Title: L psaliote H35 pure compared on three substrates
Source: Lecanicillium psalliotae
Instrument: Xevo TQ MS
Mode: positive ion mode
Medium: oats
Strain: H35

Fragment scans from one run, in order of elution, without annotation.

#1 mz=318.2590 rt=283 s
SMALL (up to 25%): 279.1016; 305.2506; 240.0729; 303.1634. LARGE (over 25%): 256.2680; 212.2375; 237.0587; 302.2432; 281.0959; 279.0836.

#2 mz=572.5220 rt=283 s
LARGE (over 25%): 147.0483; 531.3140; 361.2156; 304.0702; 557.3218; 186.0675; 249.0496; 514.2964; 249.1686; 532.1196.

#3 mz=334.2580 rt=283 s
SMALL (up to 25%): 133.0292; 316.2276. LARGE (over 25%): 253.0517; 293.0830; 251.0947; 294.0896; 255.0728; 253.0921; 317.1707; 105.0705.

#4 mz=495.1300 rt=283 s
SMALL (up to 25%): 477.1159; 287.0552; 116.1069; 315.0607; 184.0740; 477.2268; 465.1150; 381.2068; 479.2124. LARGE (over 25%): 495.1319.

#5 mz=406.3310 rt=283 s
SMALL (up to 25%): 391.2053; 366.1648; 406.3319. LARGE (over 25%): 369.1922; 367.1628; 365.1912; 367.1854; 247.1501; 246.1485; 365.1357.

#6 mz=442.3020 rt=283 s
SMALL (up to 25%): 281.2677; 383.1459; 262.2530; 119.0870; 367.1208; 425.2628; 367.0895; 285.1930. LARGE (over 25%): 280.2634; 382.1423.

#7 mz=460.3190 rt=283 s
SMALL (up to 25%): 262.2520; 281.2670; 442.3212; 460.3160; 443.3119; 263.2560; 424.3030; 250.2553; 264.2696. LARGE (over 25%): 280.2636.

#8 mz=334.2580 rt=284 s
LARGE (over 25%): 253.0499; 253.1011; 316.2223; 293.0879; 315.0905; 320.2734; 320.2504; 242.2481; 319.1953; 277.0847.

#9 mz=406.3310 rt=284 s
SMALL (up to 25%): 364.1369. LARGE (over 25%): 367.1537; 365.1421; 365.1865; 367.1836; 349.1390; 369.1906; 246.1477; 239.0723; 247.1461.

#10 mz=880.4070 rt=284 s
SMALL (up to 25%): 127.0401; 178.0594; 169.0512; 109.0279; 117.0323; 230.0718; 149.0599; 557.1830. LARGE (over 25%): 177.0547; 145.0291.

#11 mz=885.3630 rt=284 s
SMALL (up to 25%): 580.1559; 344.0814; 385.0801; 598.1850; 177.0526; 599.1581. LARGE (over 25%): 597.1547; 343.0787; 579.1422; 598.1586.

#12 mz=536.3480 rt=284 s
SMALL (up to 25%): 393.0712; 177.0526; 377.2175; 316.1697. LARGE (over 25%): 184.0734; 331.0797; 520.4458; 518.3240; 104.1078; 521.4565.

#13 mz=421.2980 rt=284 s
SMALL (up to 25%): 405.2377; 347.1262; 391.2060; 363.1321; 365.1323; 201.0343; 237.0185. LARGE (over 25%): 383.1597; 383.1313; 404.2950.

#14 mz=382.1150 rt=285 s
LARGE (over 25%): 267.1145; 341.1435; 339.2048; 341.1022; 351.1200; 367.0996; 345.1123; 269.0851; 367.1249; 213.0372.

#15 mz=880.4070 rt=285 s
SMALL (up to 25%): 178.0579; 127.0400; 109.0301; 169.0551; 303.0839; 146.0354; 169.0462; 285.0807. LARGE (over 25%): 177.0544; 145.0293.

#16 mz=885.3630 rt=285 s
SMALL (up to 25%): 598.1608; 343.0848; 579.1462; 343.0667; 599.1584; 344.0836; 825.1999; 580.1538; 177.0582. LARGE (over 25%): 597.1559.

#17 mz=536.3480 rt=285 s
SMALL (up to 25%): 518.3375; 521.4457; 477.2633. LARGE (over 25%): 331.0823; 520.4478; 324.2217; 324.2070; 536.3553; 184.0735; 202.1051.

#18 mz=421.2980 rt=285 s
SMALL (up to 25%): 384.1709. LARGE (over 25%): 283.1663; 379.1777; 383.1531; 405.2520; 381.1447; 366.1270; 308.2471; 335.1837; 382.1494.

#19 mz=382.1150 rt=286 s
LARGE (over 25%): 341.1318; 351.1188; 367.1185; 269.0829; 341.1506; 323.1305; 353.1889; 335.1833; 365.1873; 326.9473.

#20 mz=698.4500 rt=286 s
SMALL (up to 25%): 102.0919; 658.1301; 387.1654; 477.2326; 657.3320; 327.0892. LARGE (over 25%): 369.1923; 371.1144; 370.1079; 349.1507.

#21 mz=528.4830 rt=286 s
LARGE (over 25%): 465.3210; 83.0537; 170.1584; 510.4607; 382.1366; 499.1377; 513.3008; 109.0984; 79.0564; 215.0572.

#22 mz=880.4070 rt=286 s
SMALL (up to 25%): 178.0571; 127.0406; 169.0506; 117.0363; 801.2153; 303.0883; 146.0312; 177.1610. LARGE (over 25%): 177.0548; 145.0292.

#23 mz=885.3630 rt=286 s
SMALL (up to 25%): 825.2140; 343.0849; 579.1430; 599.1452; 177.0530; 331.0828; 530.2634; 199.0348. LARGE (over 25%): 597.1580; 598.1611.

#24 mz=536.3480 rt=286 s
SMALL (up to 25%): 84.0826. LARGE (over 25%): 216.1241; 324.2619; 159.0691; 324.2130; 520.4492; 416.2306; 184.0716; 202.1095; 522.4693.

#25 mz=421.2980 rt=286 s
SMALL (up to 25%): 363.1280; 283.1723; 384.1521; 405.2794; 365.1402; 379.1621; 383.1945; 381.2222. LARGE (over 25%): 382.1429; 383.1491.

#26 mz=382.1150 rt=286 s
SMALL (up to 25%): 335.1801; 367.2067; 354.1931; 341.1467; 336.1847; 323.1429; 333.1596; 351.1999; 351.1203. LARGE (over 25%): 353.1893.

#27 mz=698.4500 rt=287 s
SMALL (up to 25%): 353.0940; 186.9842; 383.1831; 477.2002. LARGE (over 25%): 370.1042; 399.2037; 371.1158; 369.1849; 398.1990; 373.1105.

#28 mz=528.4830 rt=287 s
LARGE (over 25%): 465.3141; 510.4680; 170.1557; 466.3250; 467.2778; 511.2849; 229.1589; 489.0745; 499.1366; 511.4510.

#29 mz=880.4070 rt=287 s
SMALL (up to 25%): 178.0515; 411.2912; 253.1999; 557.1625; 109.0276; 515.2267; 361.0995; 454.6541. LARGE (over 25%): 177.0549; 145.0292.

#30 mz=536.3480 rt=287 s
SMALL (up to 25%): 145.0312; 387.0798; 115.0367. LARGE (over 25%): 184.0760; 216.1242; 520.4487; 497.3633; 433.1765; 159.0652; 120.0815.

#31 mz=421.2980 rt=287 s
SMALL (up to 25%): 365.1468; 382.2233; 381.1413; 381.1637; 384.1517; 363.1329; 403.2477. LARGE (over 25%): 382.1475; 383.1526; 381.2227.

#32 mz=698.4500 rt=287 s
SMALL (up to 25%): 371.1122; 370.1934; 370.1096; 370.2126; 387.1617; 389.1576; 349.1359; 293.1030; 385.1696. LARGE (over 25%): 369.1957.

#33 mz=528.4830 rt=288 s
LARGE (over 25%): 499.1382; 510.4562; 511.4711; 170.1529; 364.2007; 500.1417; 510.4838; 378.0718; 491.3129; 227.0281.

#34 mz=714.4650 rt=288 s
SMALL (up to 25%): 386.1694; 227.0366; 267.0679; 384.1679; 332.1418; 369.1571. LARGE (over 25%): 385.1680; 387.1685; 367.1555; 349.1458.

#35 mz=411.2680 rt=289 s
SMALL (up to 25%): 351.1743; 370.1678; 333.1718; 211.0621; 370.2085; 371.1850. LARGE (over 25%): 369.1930; 253.1945; 271.2060; 369.1655.

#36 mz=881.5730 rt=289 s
SMALL (up to 25%): 597.1569; 271.2048; 735.3965; 178.0593; 412.2980. LARGE (over 25%): 177.0549; 145.0301; 411.2899; 127.0400; 253.1946.

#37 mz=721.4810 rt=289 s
SMALL (up to 25%): 371.1579; 450.0684; 369.2013. LARGE (over 25%): 390.1649; 389.1661; 391.1689; 393.1603; 391.1491; 271.0998; 392.1638.

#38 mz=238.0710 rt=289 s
LARGE (over 25%): 109.0993; 197.0062; 197.0726; 121.1061; 200.0552; 111.9888; 169.1017; 220.1353; 178.0851; 197.1018.

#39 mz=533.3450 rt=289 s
SMALL (up to 25%): 495.1534; 307.1145; 132.0801; 117.0779; 476.0888; 398.1822; 405.2201. LARGE (over 25%): 533.3403; 159.0917; 184.0747.

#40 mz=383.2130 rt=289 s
SMALL (up to 25%): 255.0685; 175.1161; 293.1927. LARGE (over 25%): 337.1947; 339.2087; 345.1181; 343.1364; 339.2217; 342.1100; 353.3019.

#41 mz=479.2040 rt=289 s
SMALL (up to 25%): 145.0221; 379.1294; 340.9404. LARGE (over 25%): 380.3195; 231.1743; 337.1113; 397.1621; 180.0861; 130.0509; 381.3215.

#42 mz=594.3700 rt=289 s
SMALL (up to 25%): 578.4881; 86.0975; 124.9995; 185.0775; 576.5109; 541.2101; 561.3433; 392.3129; 576.4710. LARGE (over 25%): 184.0740.

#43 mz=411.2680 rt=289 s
SMALL (up to 25%): 133.0659; 199.0292; 201.0448; 370.1941; 271.2043; 392.2639; 361.1053. LARGE (over 25%): 369.1933; 253.1955; 369.1525.

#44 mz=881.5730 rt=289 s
SMALL (up to 25%): 178.0586; 597.1604; 127.0402; 169.0494; 117.0350; 285.0759; 316.2871; 146.0307. LARGE (over 25%): 177.0554; 145.0292.

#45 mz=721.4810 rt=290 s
LARGE (over 25%): 351.1671; 271.2023; 385.1631; 527.0547; 672.1827; 209.0220; 169.0359; 393.2008; 317.0969; 356.1175.

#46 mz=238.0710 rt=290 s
LARGE (over 25%): 197.9234; 197.0780; 219.0790; 167.9802; 113.9478; 197.1297; 195.1267; 152.9676; 169.0943; 168.0645.

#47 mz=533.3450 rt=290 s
LARGE (over 25%): 159.0902; 516.4504; 187.0802; 448.0542; 515.3369; 497.3100; 184.0819; 475.2209; 239.1860; 353.1541.

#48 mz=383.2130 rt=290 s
LARGE (over 25%): 344.1415; 343.1165; 364.2477; 383.2077; 345.0964; 346.1554; 254.8722; 344.1069; 346.1298; 345.1386.

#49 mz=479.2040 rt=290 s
LARGE (over 25%): 315.0903; 381.3177; 380.3208; 464.1892; 463.2629; 436.1551; 339.2185; 465.2122; 123.1166; 446.2085.

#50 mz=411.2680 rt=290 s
SMALL (up to 25%): 238.1146. LARGE (over 25%): 209.1170; 237.1117; 369.1964; 355.1736; 369.1465; 333.1605; 333.1427; 394.2075; 332.1426.

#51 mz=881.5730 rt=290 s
SMALL (up to 25%): 316.2812; 597.1627; 178.0574; 109.0303; 491.1419; 731.4610; 331.0830; 127.0371. LARGE (over 25%): 177.0555; 145.0283.

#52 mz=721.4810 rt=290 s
LARGE (over 25%): 319.2077; 253.1939; 706.3699; 431.2529; 239.0581; 601.6553; 282.1184; 572.3638; 708.5200; 254.2033.

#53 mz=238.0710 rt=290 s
LARGE (over 25%): 195.9357; 197.1310; 133.0627; 220.1053; 138.1373; 200.0295; 184.1238; 93.0710; 196.1195; 196.0071.

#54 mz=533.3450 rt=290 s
LARGE (over 25%): 515.3320; 170.1532; 184.0758; 497.3121; 516.4457; 519.3147; 516.3308; 237.1059; 351.1056; 417.2222.

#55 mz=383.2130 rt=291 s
SMALL (up to 25%): 337.1839; 364.2436. LARGE (over 25%): 293.2123; 275.2011; 344.1491; 346.1586; 301.1999; 302.2013; 345.1373; 345.1534.

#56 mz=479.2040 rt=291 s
SMALL (up to 25%): 465.3447; 316.0801; 441.0869; 425.0823; 432.3055; 367.1133; 461.2951. LARGE (over 25%): 315.0854; 314.0785; 455.1701.

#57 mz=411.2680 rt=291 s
LARGE (over 25%): 209.1178; 237.1132; 369.1573; 371.1560; 369.1971; 355.1679; 355.1835; 394.2039; 170.9959; 181.0501.

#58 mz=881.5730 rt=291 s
SMALL (up to 25%): 169.0513; 351.0889; 127.0432; 606.9254; 178.0571; 491.1367; 316.2997; 316.2817. LARGE (over 25%): 177.0553; 145.0283.

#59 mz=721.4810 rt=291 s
LARGE (over 25%): 184.0775; 319.2081; 687.3322; 546.3096; 570.3297; 522.0324; 546.2305; 367.1836; 123.1127; 387.1078.

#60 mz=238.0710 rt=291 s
LARGE (over 25%): 185.1353; 195.9251; 225.0351; 80.0567; 199.1290; 169.0973; 176.0036; 122.9325; 145.9783; 223.1451.
